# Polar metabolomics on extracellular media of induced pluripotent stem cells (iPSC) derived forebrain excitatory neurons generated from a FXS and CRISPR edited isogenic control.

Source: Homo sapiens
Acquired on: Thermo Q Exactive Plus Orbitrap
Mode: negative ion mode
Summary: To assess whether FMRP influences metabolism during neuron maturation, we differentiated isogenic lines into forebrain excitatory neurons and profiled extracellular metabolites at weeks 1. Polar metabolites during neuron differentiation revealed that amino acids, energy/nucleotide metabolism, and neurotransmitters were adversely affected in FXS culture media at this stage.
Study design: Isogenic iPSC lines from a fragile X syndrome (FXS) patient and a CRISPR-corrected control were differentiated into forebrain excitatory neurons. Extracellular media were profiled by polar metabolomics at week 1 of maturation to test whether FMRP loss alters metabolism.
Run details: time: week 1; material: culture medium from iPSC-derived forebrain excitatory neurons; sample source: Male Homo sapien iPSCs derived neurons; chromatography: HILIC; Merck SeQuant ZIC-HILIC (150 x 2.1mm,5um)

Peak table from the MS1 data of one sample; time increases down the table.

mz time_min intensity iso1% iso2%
106.036 1.39 1.2e5 - -
129.045 1.39 6.2e4 - -
119.975 1.39 5.3e4 - -
168.077 1.39 5.1e4 - -
85.039 1.39 4.9e4 - -
71.013 1.39 4.6e4 - -
182.056 1.39 4.2e4 - -
185.057 1.39 3.9e4 - -
121.029 1.44 2.4e5 - -
211.098 1.44 5.8e4 - -
171.102 1.44 4.9e4 - -
144.044 1.44 4.9e4 - -
135.044 1.44 4.6e4 - -
106.036 1.47 8.4e4 - -
220.084 1.47 8.2e4 - -
93.019 1.47 5.1e4 - -
211.062 1.47 4.4e4 - -
126.055 1.47 3.9e4 - -
258.111 1.47 3.6e4 - -
292.096 1.47 3.3e4 - -
115.003 1.51 1.1e5 - -
71.012 1.51 4.2e4 - -
189.089 1.54 9.3e4 - -
199.098 1.54 8.6e4 - -
141.020 1.54 7.6e4 - -
186.067 1.54 6.3e4 - -
224.057 1.54 5.4e4 - -
233.068 1.54 4.8e4 - -
225.078 1.54 3.9e4 - -
188.065 1.54 3.8e4 - -
84.019 1.56 1.3e5 - -
73.016 1.56 1.0e5 - -
139.061 1.56 7.6e4 - -
84.044 1.56 6.2e4 - -
194.056 1.56 5.8e4 - -
83.032 1.56 5.4e4 - -
163.025 1.56 5.4e4 - -
123.038 1.56 5.4e4 - -
107.031 1.56 4.6e4 - -
188.046 1.56 4.5e4 - -
